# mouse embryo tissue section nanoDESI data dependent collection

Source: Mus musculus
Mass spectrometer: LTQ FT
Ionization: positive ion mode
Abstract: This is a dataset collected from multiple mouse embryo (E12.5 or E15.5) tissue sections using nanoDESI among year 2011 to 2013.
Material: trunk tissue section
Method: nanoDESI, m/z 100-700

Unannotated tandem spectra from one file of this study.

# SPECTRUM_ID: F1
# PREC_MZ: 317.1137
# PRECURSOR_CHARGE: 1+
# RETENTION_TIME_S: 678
Product m/z  rel. int.
170.0411  19
255.1561  13
256.1287  10
257.1819  10
257.9913  21
258.9045  100
272.9507  8
274.0910  92
284.1426  10
285.1522  27
287.1517  24
298.3500  13
299.2332  28
303.1987  11

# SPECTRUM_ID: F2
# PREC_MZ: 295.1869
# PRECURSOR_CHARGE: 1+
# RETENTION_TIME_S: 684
Product m/z  rel. int.
183.0109  100
195.1516  17
221.1987  9
235.1151  13
236.1914  18
237.0927  27
263.1901  68
264.1363  42
265.0367  15
266.2534  15
269.2582  10
277.1937  18
278.2178  13
279.2673  19

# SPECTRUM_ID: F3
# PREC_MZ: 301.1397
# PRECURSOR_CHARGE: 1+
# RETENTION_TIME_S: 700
Product m/z  rel. int.
211.0987  10
211.9808  15
225.0580  14
226.1328  10
240.1017  100
241.1693  14
242.9380  76
245.0287  75
255.1256  14
269.1227  49
271.0632  25
272.0329  29
282.2485  12
283.1722  43

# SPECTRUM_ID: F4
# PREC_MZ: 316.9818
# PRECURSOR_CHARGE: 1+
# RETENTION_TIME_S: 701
Product m/z  rel. int.
215.2264  4
245.0392  8
255.0951  20
256.2255  4
257.1765  6
257.9557  4
258.9847  27
274.1633  100
285.1804  15
287.1700  18
288.1241  17
298.2191  15
299.1566  19
303.2455  12

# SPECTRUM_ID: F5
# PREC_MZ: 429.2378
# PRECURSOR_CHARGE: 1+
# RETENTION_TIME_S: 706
Product m/z  rel. int.
227.2281  13
269.1282  19
301.1855  73
317.1916  95
327.1849  60
354.2966  34
371.2079  69
385.2644  27
387.4086  14
397.3190  100
399.2151  32
401.0993  36
411.2636  82
413.2825  17

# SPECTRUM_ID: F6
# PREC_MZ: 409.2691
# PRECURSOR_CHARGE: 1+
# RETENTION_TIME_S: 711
Product m/z  rel. int.
211.1795  7
225.1523  7
227.1036  11
267.0903  32
349.2885  9
351.2934  11
365.2708  9
367.1694  14
377.2577  100
378.2468  27
379.2763  11
391.2672  31
392.2036  15
393.2698  14

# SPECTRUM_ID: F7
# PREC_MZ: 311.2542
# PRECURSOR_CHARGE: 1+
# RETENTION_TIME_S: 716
Product m/z  rel. int.
142.9829  22
221.0701  6
222.1498  12
235.1750  16
236.1973  8
239.0533  6
251.1776  9
277.1550  7
278.1346  100
279.1978  58
280.1844  18
282.1273  6
292.2154  8
293.2238  22

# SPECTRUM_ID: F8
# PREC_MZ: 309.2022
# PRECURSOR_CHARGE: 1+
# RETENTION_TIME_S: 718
Product m/z  rel. int.
111.0562  12
142.9079  4
221.0844  45
222.1640  4
235.2322  6
251.1757  2
277.1349  100
278.2592  27
279.2247  3
291.2430  10
292.2313  4

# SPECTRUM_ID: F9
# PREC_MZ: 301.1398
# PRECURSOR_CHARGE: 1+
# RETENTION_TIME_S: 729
Product m/z  rel. int.
171.0509  10
185.1177  10
211.0960  11
212.1400  19
240.1040  100
242.9091  61
245.0168  80
255.2646  17
268.1650  9
269.0552  58
271.1477  24
272.0315  32
282.1501  10
283.1703  34

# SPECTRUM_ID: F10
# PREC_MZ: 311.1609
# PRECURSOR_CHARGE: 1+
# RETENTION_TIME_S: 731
Product m/z  rel. int.
111.0804  5
142.9565  22
222.1282  19
235.2112  12
239.1453  7
250.2253  3
251.1600  16
278.1516  100
279.1815  44
280.0450  3
282.1909  5
292.2574  11
293.2502  26
294.1487  8

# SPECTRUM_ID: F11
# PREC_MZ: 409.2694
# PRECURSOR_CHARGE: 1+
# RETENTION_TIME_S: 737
Product m/z  rel. int.
227.1550  17
267.1898  36
281.0349  9
343.1978  9
349.3550  9
351.3044  11
365.2761  13
367.3423  15
377.2623  100
378.3560  31
379.2806  18
391.2946  26
392.2583  18
393.2363  16

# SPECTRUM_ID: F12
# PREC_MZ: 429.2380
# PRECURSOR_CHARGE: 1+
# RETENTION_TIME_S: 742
Product m/z  rel. int.
301.1481  52
311.3549  85
317.2157  67
327.2209  32
352.9740  36
354.0926  34
370.7011  91
371.3493  49
397.2629  100
398.2414  21
399.2761  25
411.2426  61
412.3957  34
413.2480  25

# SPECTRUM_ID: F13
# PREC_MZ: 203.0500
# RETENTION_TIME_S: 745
Product m/z  rel. int.
85.1086  7
116.1476  4
125.0049  5
129.1033  100
135.0046  40
140.8484  35
143.0319  31
145.0306  24
158.1833  8
170.1808  8
171.1297  15
184.0852  20
185.1007  26
186.0913  3

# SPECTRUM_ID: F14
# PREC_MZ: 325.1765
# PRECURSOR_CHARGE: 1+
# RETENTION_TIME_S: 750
Product m/z  rel. int.
177.0816  16
178.0129  23
186.1961  36
192.0013  22
214.0217  47
249.2421  100
250.2896  18
265.1334  24
281.3201  24
292.3025  26
293.2444  59
306.2642  11
307.2038  60
308.2406  32

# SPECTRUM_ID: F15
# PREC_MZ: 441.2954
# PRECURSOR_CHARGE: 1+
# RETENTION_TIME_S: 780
Product m/z  rel. int.
171.0358  6
315.0910  100
316.0962  18
380.3427  2
381.3502  5
382.1581  2
383.0730  3
397.2858  3
399.1402  2
408.3314  18
409.2375  7
410.2457  2
422.3136  3
423.2673  7

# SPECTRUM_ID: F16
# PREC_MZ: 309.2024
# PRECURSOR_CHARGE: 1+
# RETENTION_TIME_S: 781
Product m/z  rel. int.
111.0607  8
221.1812  37
237.1776  2
276.2155  9
277.1414  100
278.2285  3
290.2045  6
291.2191  14

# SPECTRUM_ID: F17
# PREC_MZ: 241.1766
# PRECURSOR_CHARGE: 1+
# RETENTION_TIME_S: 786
Product m/z  rel. int.
150.0815  2
151.1334  2
155.1849  2
173.0379  5
177.0731  6
179.9504  13
181.0987  13
183.0945  2
194.0683  2
208.0954  21
209.0458  100
210.0783  4
223.1315  10

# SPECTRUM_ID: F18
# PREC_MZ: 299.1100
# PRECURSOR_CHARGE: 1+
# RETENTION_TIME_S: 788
Product m/z  rel. int.
155.0709  7
158.1935  8
210.9985  74
212.0507  5
225.0219  24
227.1135  6
239.0528  18
240.1439  5
266.1804  7
267.0713  9
268.0666  6
269.1030  5
271.0456  100
272.0451  8

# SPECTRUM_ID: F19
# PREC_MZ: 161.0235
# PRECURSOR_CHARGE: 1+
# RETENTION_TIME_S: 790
Product m/z  rel. int.
83.0720  13
87.1209  3
100.9234  100
102.8886  8
119.0805  3
128.0502  4
128.9759  2
130.0806  12
143.0726  8
144.1602  4

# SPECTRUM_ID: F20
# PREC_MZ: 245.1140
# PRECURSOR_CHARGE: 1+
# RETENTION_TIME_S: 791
Product m/z  rel. int.
108.0212  12
158.9522  13
167.0683  22
182.1063  11
183.0739  25
185.0951  14
187.0519  14
198.0769  12
212.1193  37
213.0524  63
215.0787  37
226.1104  100
227.0388  69
228.1529  16

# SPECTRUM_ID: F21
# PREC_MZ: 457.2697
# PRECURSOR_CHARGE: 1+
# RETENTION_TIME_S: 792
Product m/z  rel. int.
315.2613  47
316.2259  24
381.2129  35
397.2257  25
398.1309  30
399.1064  31
412.3748  25
413.3163  20
424.3044  100
425.3211  59
426.2971  22
438.2802  27
439.2622  58
440.3128  15

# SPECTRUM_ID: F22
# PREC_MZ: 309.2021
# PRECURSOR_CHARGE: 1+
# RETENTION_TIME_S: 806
Product m/z  rel. int.
111.0753  22
162.1301  72
176.0644  4
177.0834  7
188.0495  3
221.0668  100
235.1330  3
250.9866  9
263.0513  4
277.1821  66
278.3236  7
291.1914  31

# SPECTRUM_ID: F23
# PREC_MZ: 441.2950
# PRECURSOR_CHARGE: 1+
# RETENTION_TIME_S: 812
Product m/z  rel. int.
170.9940  7
315.1210  100
316.2209  16
381.8441  3
383.0910  4
397.2208  4
408.2733  16
409.2578  10
410.3655  2
423.2808  8
424.3425  3

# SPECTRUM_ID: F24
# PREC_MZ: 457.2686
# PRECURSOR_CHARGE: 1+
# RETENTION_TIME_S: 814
Product m/z  rel. int.
315.2852  45
316.1516  30
345.2289  24
381.0967  55
397.2737  29
399.2746  71
412.2993  43
413.3253  27
424.3594  96
425.2974  100
426.2725  25
438.2375  36
439.3699  78
440.3480  31

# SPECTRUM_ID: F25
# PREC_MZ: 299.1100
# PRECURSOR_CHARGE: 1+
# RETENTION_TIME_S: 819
Product m/z  rel. int.
154.9783  7
158.1293  7
210.9749  71
212.0867  6
225.0357  25
227.1270  8
239.1166  18
240.1449  5
266.0977  10
267.2033  10
268.1532  7
271.0258  100
272.0279  9
281.2022  5

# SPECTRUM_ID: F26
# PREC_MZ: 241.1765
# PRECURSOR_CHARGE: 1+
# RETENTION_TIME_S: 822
Product m/z  rel. int.
163.0899  2
173.0145  7
177.1457  5
180.0499  11
181.0635  16
182.0371  3
183.0648  3
194.0934  3
205.1029  2
208.1022  22
209.0395  100
210.0676  4
222.2111  3
223.1730  13

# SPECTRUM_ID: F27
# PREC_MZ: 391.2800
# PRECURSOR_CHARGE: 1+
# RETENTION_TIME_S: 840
Product m/z  rel. int.
149.0664  100
167.0280  24
205.0959  5
260.8118  11
278.3048  7
279.0824  35
330.1880  6
347.2171  5
358.3567  5
359.2687  19
360.3291  15
372.2835  10
373.3238  21
374.1891  12

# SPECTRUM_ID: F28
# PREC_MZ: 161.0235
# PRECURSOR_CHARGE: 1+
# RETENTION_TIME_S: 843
Product m/z  rel. int.
62.9629  4
83.0573  9
100.9714  100
102.9708  8
128.0596  3
130.0988  73
143.0965  17
144.0938  8

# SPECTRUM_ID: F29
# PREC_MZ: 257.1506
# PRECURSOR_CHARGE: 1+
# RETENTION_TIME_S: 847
Product m/z  rel. int.
96.1071  30
113.0465  17
185.1110  39
197.1241  69
198.1413  14
198.9781  47
214.1683  14
224.1754  57
225.1803  21
226.1614  50
227.0574  100
238.2447  17
239.2373  16
240.2727  12

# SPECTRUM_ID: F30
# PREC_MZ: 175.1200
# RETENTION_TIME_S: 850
Product m/z  rel. int.
60.0345  35
116.0516  32
130.1158  23
143.0985  7
156.1761  7
157.0344  100
158.0244  58

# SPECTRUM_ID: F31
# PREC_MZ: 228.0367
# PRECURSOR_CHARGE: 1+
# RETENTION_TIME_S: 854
Product m/z  rel. int.
139.1626  25
143.1849  8
154.0954  11
155.0021  14
159.0145  5
167.0126  28
167.9551  60
168.9017  28
195.0239  100
196.1632  5
197.0443  13
209.0661  42
210.0288  23
211.1316  4

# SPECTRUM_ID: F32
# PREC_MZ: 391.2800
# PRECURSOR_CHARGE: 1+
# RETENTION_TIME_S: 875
Product m/z  rel. int.
149.0247  52
205.0447  10
279.0415  24
330.3152  24
332.0341  49
333.0282  15
346.2274  9
347.1897  18
358.2786  36
359.1688  49
360.3297  92
372.1832  42
373.2515  100
374.1432  69

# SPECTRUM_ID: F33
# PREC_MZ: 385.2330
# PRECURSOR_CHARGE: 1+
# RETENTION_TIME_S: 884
Product m/z  rel. int.
171.0685  6
193.1719  5
272.0826  18
272.9466  68
283.2003  14
287.1021  100
295.2670  6
324.2724  71
345.2855  6
352.2455  15
353.2018  23
354.2774  7
366.3183  6
367.2897  15

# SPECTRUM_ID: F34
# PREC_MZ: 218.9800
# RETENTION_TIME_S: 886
Product m/z  rel. int.
89.0420  14
107.0385  4
145.0084  100
150.0862  7
151.0141  7
159.1001  32
160.9577  8
163.0434  39
174.2257  4
177.1617  10
187.1107  8
200.1873  12
201.1107  42
203.0882  55

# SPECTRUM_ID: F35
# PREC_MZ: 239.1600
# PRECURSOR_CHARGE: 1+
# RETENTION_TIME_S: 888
Product m/z  rel. int.
111.0488  3
151.1417  3
176.9985  100
178.0517  3
181.0043  3
195.0557  23
207.1428  14
220.0887  16
221.1261  10
221.9095  8
226.0679  3

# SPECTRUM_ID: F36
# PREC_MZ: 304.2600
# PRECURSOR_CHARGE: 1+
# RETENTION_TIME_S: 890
Product m/z  rel. int.
112.8859  30
185.9711  31
192.0652  88
207.1215  23
214.0612  100
215.2034  60
230.0080  22
244.0476  12
244.9449  33
245.9520  61
272.0000  4
286.1909  16
287.2737  15

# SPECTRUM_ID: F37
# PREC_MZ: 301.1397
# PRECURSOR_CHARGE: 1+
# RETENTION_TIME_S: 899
Product m/z  rel. int.
199.0010  19
240.0737  100
241.1162  24
242.8802  34
245.0724  79
246.1663  10
255.2192  18
257.1732  11
269.1285  51
270.1663  11
271.2088  24
283.1967  10
284.1159  16
285.1850  10

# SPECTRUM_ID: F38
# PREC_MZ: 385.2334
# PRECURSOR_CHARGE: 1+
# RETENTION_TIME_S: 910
Product m/z  rel. int.
193.2231  8
267.1364  7
272.0832  19
272.9716  91
283.2073  14
287.0904  100
288.2439  19
324.3729  96
352.2125  18
353.2624  25
354.2255  8
366.3551  9
367.2435  25
368.2437  12

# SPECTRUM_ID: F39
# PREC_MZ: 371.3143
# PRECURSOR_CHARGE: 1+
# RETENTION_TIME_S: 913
Product m/z  rel. int.
111.1046  8
128.9787  39
146.9526  42
241.2593  8
258.9537  100
281.3065  6
283.2095  54
299.1042  6
302.2554  6
311.2505  7
338.2717  7
339.2153  70
340.2804  15
353.1623  8

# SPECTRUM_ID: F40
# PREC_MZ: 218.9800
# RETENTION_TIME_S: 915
Product m/z  rel. int.
145.1221  94
159.1093  47
161.0000  6
163.0853  53
165.0000  6
177.2271  10
186.0909  5
201.1776  42
203.2103  100
204.9521  10

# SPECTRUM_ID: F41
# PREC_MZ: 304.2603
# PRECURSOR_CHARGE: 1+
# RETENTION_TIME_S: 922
Product m/z  rel. int.
91.1142  4
191.1740  6
212.1958  49
213.2172  4
215.0984  10
243.1605  3
245.1047  4
247.1441  3
271.1547  100
272.1211  16
273.1664  12
285.2473  6
286.2345  6
287.1256  6

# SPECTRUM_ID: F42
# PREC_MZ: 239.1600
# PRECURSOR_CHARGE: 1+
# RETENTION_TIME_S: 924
Product m/z  rel. int.
111.0955  12
133.1002  9
151.1032  12
164.0885  8
177.0488  11
179.1612  15
181.0878  11
183.1368  9
193.0876  11
207.1499  100
208.1310  21
220.1279  8
221.1075  50
222.1271  15

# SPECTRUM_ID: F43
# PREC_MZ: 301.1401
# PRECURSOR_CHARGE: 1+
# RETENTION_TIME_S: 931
Product m/z  rel. int.
154.0817  12
170.0595  32
199.0122  18
240.2092  100
241.1897  29
243.0198  26
243.9976  13
244.9941  97
246.1883  14
255.1759  19
269.1624  40
271.1791  14
284.2690  22
285.1303  12

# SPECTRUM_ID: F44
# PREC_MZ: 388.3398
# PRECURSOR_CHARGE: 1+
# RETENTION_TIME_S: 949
Product m/z  rel. int.
241.2297  2
261.1596  3
296.2967  100
297.3122  23
329.2740  5
331.2662  5
345.2083  2
355.3019  10
356.3653  9
357.2897  7
359.1542  5
369.2348  4
370.3707  3
371.2332  17

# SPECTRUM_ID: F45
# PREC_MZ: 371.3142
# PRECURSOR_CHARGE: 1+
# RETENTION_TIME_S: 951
Product m/z  rel. int.
129.0605  13
147.0346  15
210.1334  5
227.1584  8
239.1384  6
240.9717  12
259.0662  38
283.3152  5
299.0067  9
311.1722  9
329.1919  4
335.2536  4
339.1995  100
353.1603  11

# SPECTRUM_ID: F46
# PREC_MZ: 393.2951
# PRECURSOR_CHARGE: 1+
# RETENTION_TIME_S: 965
Product m/z  rel. int.
148.9648  41
149.9103  3
166.9702  8
260.1126  4
260.7888  6
278.9850  16
280.0548  3
281.1303  100
290.2875  5
335.3887  2
359.1927  2
361.3455  4
375.1121  3

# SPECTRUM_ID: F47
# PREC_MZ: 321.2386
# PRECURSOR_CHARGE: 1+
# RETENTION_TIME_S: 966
Product m/z  rel. int.
199.2032  32
231.2050  54
233.1197  29
247.0925  9
261.2728  8
263.1824  9
275.1675  9
276.1477  11
288.2471  100
289.1933  66
290.2334  12
302.2858  38
303.1468  71
304.2733  15

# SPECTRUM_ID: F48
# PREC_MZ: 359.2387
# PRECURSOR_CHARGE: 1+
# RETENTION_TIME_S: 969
Product m/z  rel. int.
185.1241  25
257.1357  20
268.2750  100
269.3076  34
287.1903  18
297.2609  28
299.1806  13
326.2612  26
327.2318  88
328.1205  29
329.0870  63
340.3171  25
341.2713  59
342.1926  14

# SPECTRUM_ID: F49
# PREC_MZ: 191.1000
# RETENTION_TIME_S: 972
Product m/z  rel. int.
107.9989  24
119.0022  12
130.1013  11
131.0687  16
135.0932  9
145.1365  4
146.9946  7
158.1035  9
159.0176  13
161.0452  15
172.1412  9
173.0605  100
174.0496  40
175.0439  4

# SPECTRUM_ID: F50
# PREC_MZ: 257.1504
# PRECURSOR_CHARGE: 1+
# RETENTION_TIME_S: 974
Product m/z  rel. int.
96.0884  50
185.1083  43
197.1461  100
198.1243  32
199.0043  67
212.0924  36
220.1882  20
224.1956  87
226.1873  76
227.0992  51
228.0882  36
230.0586  28
238.1705  34
240.3001  61

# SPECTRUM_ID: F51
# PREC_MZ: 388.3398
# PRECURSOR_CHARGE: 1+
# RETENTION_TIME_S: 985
Product m/z  rel. int.
241.1786  2
261.2727  3
271.1282  4
275.1346  5
296.2944  100
298.3142  4
326.3120  3
351.3664  3
355.2809  42
356.2217  12
357.2604  3
369.3230  7
370.3100  4
371.2379  16

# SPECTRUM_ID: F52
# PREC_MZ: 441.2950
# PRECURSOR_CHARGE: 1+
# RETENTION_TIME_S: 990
Product m/z  rel. int.
171.0245  6
267.1503  4
315.1233  100
316.1499  19
381.4174  4
383.1848  6
397.2834  5
399.1667  75
409.2498  12
410.2870  4
411.3493  4
413.1895  12
423.2910  4
424.3059  5

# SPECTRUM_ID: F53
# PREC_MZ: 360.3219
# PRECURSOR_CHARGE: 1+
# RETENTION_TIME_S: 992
Product m/z  rel. int.
215.0785  10
233.1060  12
249.1705  12
256.9780  22
268.3120  65
287.2490  15
299.2300  18
301.1836  13
327.1445  71
328.2581  14
329.1295  100
341.2927  18
342.3445  11
343.1461  26

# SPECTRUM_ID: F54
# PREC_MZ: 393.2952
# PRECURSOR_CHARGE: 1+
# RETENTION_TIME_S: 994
Product m/z  rel. int.
148.9373  44
149.9755  4
166.9381  9
278.9658  18
279.9469  3
281.1166  100
335.2050  3
359.2478  2
361.1691  5

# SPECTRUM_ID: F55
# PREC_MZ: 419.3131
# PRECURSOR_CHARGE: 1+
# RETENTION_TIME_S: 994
Product m/z  rel. int.
149.0857  10
274.2751  4
274.9536  11
292.1779  5
293.1162  100
294.2083  8
333.2980  7
361.2162  7
375.2165  5
386.2696  7
387.3081  32
389.1426  5
400.3551  6
401.2776  14

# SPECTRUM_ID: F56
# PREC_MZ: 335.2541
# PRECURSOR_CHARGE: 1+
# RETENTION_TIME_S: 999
Product m/z  rel. int.
194.0970  3
215.0815  3
221.1035  7
275.1426  7
292.1795  8
302.2638  16
303.1184  100
304.2741  35
305.2301  7
307.0413  3
308.1604  13
316.2660  9
317.1441  18
318.2140  5

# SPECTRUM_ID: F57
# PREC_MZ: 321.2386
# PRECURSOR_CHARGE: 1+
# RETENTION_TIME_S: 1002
Product m/z  rel. int.
146.9493  11
199.1716  19
207.0998  9
228.2643  16
231.1911  53
233.1312  26
261.2444  14
276.0696  29
277.1603  24
288.2634  90
289.2753  100
302.2394  29
303.1916  87
304.3618  8

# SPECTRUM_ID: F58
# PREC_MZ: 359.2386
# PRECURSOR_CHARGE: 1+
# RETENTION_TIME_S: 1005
Product m/z  rel. int.
185.0428  11
268.3246  100
269.2981  45
287.0909  5
298.9091  5
315.1818  5
326.2231  65
327.2436  47
328.2711  39
329.1593  55
340.3469  61
341.2738  50
351.2727  5

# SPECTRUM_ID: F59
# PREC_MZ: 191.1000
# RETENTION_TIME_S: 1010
Product m/z  rel. int.
130.0463  4
158.1293  4
161.0136  18
172.9967  100
174.0290  43
175.0976  6

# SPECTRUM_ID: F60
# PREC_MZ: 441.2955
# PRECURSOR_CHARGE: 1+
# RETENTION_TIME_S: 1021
Product m/z  rel. int.
170.9728  6
267.2338  5
315.1355  100
316.1198  21
383.0000  4
397.1594  3
399.1433  64
409.2415  9
410.3130  3
411.2974  2
413.1759  11
415.3235  3
423.2190  4
424.2784  5

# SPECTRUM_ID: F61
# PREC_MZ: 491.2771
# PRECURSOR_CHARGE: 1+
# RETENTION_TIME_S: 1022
Product m/z  rel. int.
277.1706  30
321.2334  14
391.1236  36
413.3092  44
428.3308  10
432.8424  73
447.2815  23
455.4055  14
458.3894  18
459.3110  100
460.3275  15
472.3171  22
473.2977  52
474.3600  19

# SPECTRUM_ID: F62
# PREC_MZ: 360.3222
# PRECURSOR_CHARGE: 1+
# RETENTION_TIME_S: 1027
Product m/z  rel. int.
240.2253  13
249.1559  18
257.1061  23
268.2507  57
269.3076  19
287.1318  20
299.1537  19
301.2703  13
313.2563  14
327.1362  81
329.1026  100
341.2039  24
342.3190  13
343.2117  27

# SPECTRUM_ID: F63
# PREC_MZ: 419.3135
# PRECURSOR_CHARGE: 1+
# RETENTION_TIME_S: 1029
Product m/z  rel. int.
148.9632  33
275.0717  32
292.2645  7
293.2127  100
294.2358  13
333.1720  5
343.2345  6
360.9446  6
386.2368  6
387.3224  34
388.2782  7
400.3410  8
401.2873  14
402.3087  6

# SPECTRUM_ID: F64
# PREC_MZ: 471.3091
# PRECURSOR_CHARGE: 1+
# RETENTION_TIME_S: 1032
Product m/z  rel. int.
191.1270  3
227.0168  100
228.1271  8
267.0818  51
268.1636  6
329.1785  2
330.1837  3
412.1329  4
413.1897  16
427.3194  4
438.3593  7
439.3492  14
452.3381  2
453.3449  6

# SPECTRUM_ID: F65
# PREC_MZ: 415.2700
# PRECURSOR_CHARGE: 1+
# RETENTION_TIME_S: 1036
Product m/z  rel. int.
170.9294  5
172.0290  3
189.0103  5
190.0088  3
301.1299  48
302.1020  100
303.1091  11
356.7216  16
370.8430  4
397.0410  4

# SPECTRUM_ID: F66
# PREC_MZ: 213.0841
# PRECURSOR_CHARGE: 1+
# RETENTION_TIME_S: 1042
Product m/z  rel. int.
94.0873  6
95.9881  16
119.1051  5
122.0954  5
127.1247  7
131.0010  6
134.9965  6
136.0244  5
166.0555  5
177.2030  10
180.0444  45
181.0641  100
195.0399  48
198.9643  7

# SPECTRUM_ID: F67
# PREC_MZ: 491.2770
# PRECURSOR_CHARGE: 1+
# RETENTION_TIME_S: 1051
Product m/z  rel. int.
277.1108  47
321.1818  20
391.2090  22
428.2321  13
429.3192  20
431.3139  14
433.0955  24
447.3757  18
448.4086  7
458.3283  32
459.3812  100
472.3853  31
473.3794  70
474.3701  10

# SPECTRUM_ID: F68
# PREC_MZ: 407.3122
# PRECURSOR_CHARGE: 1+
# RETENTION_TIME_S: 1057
Product m/z  rel. int.
281.1856  24
293.2187  22
294.2139  21
295.2000  22
346.2966  24
347.2704  29
349.2444  49
363.2791  23
374.2448  31
375.2785  100
376.2270  26
388.3113  20
389.1887  64
390.2941  24

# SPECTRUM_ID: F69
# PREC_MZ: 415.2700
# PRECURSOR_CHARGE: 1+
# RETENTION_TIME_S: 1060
Product m/z  rel. int.
171.0418  6
172.0472  3
188.9570  6
190.0122  3
301.0573  50
302.0681  100
303.0843  15
356.6853  11
371.1115  2
383.2095  2
396.3132  2
397.2394  3

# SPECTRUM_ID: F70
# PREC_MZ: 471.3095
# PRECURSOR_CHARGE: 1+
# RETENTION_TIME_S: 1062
Product m/z  rel. int.
191.1180  3
227.0271  100
228.1374  10
267.0621  53
268.1699  5
330.1913  3
395.2040  3
412.1965  3
413.2230  15
427.3664  2
438.3121  8
439.3350  13
452.3207  4
453.3246  8

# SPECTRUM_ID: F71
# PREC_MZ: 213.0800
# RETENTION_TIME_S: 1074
Product m/z  rel. int.
63.0462  4
94.0913  8
96.0577  19
113.0044  5
119.0762  9
127.1116  6
131.0124  9
135.0667  5
139.0932  4
177.2079  9
180.0498  52
181.0296  100
195.0728  44
198.9464  6

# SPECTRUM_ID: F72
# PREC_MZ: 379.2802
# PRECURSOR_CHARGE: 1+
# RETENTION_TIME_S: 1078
Product m/z  rel. int.
265.2143  28
266.2024  26
276.2242  7
281.2318  27
317.2270  6
321.3174  5
335.2706  40
346.2635  61
347.2376  100
361.2428  33

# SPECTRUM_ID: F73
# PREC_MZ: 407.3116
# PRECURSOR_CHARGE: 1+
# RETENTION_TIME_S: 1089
Product m/z  rel. int.
281.2654  23
293.2082  25
294.2441  28
346.3004  28
347.2276  26
348.3449  18
349.1766  79
363.1310  30
374.2372  41
375.1797  100
376.2301  21
388.2916  27
389.2917  66
390.2340  27

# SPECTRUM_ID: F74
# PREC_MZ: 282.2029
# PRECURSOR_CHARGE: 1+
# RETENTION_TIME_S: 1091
Product m/z  rel. int.
221.2108  3
247.3096  4
249.0847  29
250.1273  100
263.2145  6
264.1535  5
265.2213  11

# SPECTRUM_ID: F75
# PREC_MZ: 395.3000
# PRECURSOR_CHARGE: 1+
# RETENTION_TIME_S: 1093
Product m/z  rel. int.
169.1650  5
209.0500  10
249.1214  4
281.1433  63
282.1459  100
283.1214  10
291.2908  5
327.3658  3
351.3398  10
362.2115  6
363.2005  28
364.2574  7
377.1864  15
378.3412  4

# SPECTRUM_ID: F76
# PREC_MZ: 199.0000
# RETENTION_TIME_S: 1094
Product m/z  rel. int.
63.0551  4
103.0569  3
112.0445  3
121.0308  11
137.0174  19
137.9414  100
139.0922  4
166.0774  6
167.0617  20
168.1296  2
168.9798  8
170.9660  4
180.1299  2
181.1476  11

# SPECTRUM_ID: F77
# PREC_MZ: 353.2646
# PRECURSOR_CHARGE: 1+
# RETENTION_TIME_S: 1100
Product m/z  rel. int.
241.1869  20
275.0745  28
277.1866  21
278.2229  22
292.2269  100
293.1982  37
295.0463  31
320.2425  66
321.2137  82
322.2206  15
334.2986  58
335.3250  61
336.1867  20
338.9953  15

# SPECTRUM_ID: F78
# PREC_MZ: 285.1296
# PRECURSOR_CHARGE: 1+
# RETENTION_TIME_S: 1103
Product m/z  rel. int.
155.0437  11
197.2170  28
210.0462  10
223.0804  34
225.1362  30
227.1541  100
229.0510  11
239.2737  15
241.1339  12
252.2262  95
253.2650  19
254.2351  11
266.1458  40
267.1533  26

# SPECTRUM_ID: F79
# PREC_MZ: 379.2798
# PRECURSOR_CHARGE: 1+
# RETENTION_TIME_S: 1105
Product m/z  rel. int.
265.3215  34
266.1714  38
277.0468  5
281.2623  19
317.2438  17
319.2409  18
321.2772  11
335.2459  52
336.1739  12
346.2306  97
347.2061  100
348.2727  3
360.3071  27
361.2236  43

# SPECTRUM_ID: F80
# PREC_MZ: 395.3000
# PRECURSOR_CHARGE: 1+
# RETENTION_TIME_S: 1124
Product m/z  rel. int.
169.1021  5
209.0713  9
281.1689  74
282.1583  100
283.2205  12
291.2719  5
327.1547  5
335.0997  6
336.3243  6
351.3244  12
362.2096  10
363.1771  31
377.2743  15
378.2856  5

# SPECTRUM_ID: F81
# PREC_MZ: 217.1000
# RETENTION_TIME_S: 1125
Product m/z  rel. int.
81.0057  59
96.0674  63
97.1176  41
135.0358  42
149.0000  6
157.0461  11
159.1818  5
161.0877  20
173.1373  13
185.1489  100
198.1255  28
199.1281  73

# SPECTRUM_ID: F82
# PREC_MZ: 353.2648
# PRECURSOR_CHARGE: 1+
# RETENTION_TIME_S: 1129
Product m/z  rel. int.
209.0949  14
241.1082  22
274.9906  17
278.1426  21
281.1827  11
292.2660  74
293.3035  24
294.9576  20
309.3354  35
320.2056  50
321.2788  100
334.2695  34
335.2628  68
336.2793  15

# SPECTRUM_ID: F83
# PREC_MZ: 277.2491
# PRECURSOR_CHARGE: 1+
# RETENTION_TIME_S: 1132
Product m/z  rel. int.
164.9471  21
187.1405  6
192.0000  3
203.0791  72
215.0907  11
218.9027  10
221.1355  6
244.0470  14
245.1805  100
258.3179  6
259.2298  28

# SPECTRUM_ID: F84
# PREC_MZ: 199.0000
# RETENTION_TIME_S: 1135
Product m/z  rel. int.
63.0822  10
77.0427  4
103.0491  10
112.0823  4
117.0102  4
137.0695  10
137.9495  100
139.0975  4
166.0907  9
167.1022  8
169.0397  5
171.0255  16
180.1252  6
181.1326  12

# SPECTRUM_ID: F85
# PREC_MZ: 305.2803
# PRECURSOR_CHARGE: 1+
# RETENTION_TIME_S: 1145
Product m/z  rel. int.
91.0882  8
122.1360  3
212.2439  100
215.1444  28
245.1356  5
247.0460  5
261.1269  6
272.2474  36
273.2054  41
274.2206  8
275.0138  3
286.2597  4
287.1651  21
288.2209  5

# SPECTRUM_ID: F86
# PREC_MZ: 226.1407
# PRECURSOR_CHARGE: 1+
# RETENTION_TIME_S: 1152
Product m/z  rel. int.
150.0271  4
154.0904  5
154.9961  6
165.0833  4
166.9850  17
167.9708  26
193.0420  11
194.0501  100
195.0316  12
196.9769  4
207.0626  10
208.1247  3
209.1255  5
214.8199  3

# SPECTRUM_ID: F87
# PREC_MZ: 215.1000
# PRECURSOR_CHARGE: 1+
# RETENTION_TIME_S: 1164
Product m/z  rel. int.
95.9863  100
101.0555  5
127.1404  4
135.9903  23
137.0387  2
141.1617  3
143.0368  2
182.1211  8
183.0264  8
185.0010  26
196.0368  5
197.0138  8

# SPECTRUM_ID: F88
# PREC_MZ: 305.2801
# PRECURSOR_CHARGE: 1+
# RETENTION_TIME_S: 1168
Product m/z  rel. int.
91.0608  11
122.1626  4
212.1924  100
215.1794  23
230.2539  7
245.1630  7
245.9919  8
256.2228  4
272.1183  45
273.1570  34
274.1667  10
286.2346  13
287.0844  27
288.1804  7

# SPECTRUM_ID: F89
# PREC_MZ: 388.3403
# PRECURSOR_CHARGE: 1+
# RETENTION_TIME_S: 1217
Product m/z  rel. int.
296.3091  100
329.2264  4
331.1695  7
356.3125  8
357.2385  5
359.2965  4
370.2693  3
371.1427  25

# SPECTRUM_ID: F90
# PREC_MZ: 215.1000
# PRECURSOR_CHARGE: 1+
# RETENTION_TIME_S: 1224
Product m/z  rel. int.
95.9772  100
101.0420  6
113.1394  2
127.1642  5
136.0064  28
137.0127  5
143.0231  2
155.1333  2
182.0595  12
183.0266  7
184.9908  27
196.1244  5
197.1252  8
198.0964  3

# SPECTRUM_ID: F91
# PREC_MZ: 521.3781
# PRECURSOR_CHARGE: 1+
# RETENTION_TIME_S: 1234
Product m/z  rel. int.
298.3384  45
321.2784  14
355.3261  66
369.3741  40
377.3518  81
378.3194  16
391.2423  38
462.6854  100
463.3582  23
488.3222  23
489.3103  61
490.3831  19
503.3770  56
504.3751  21
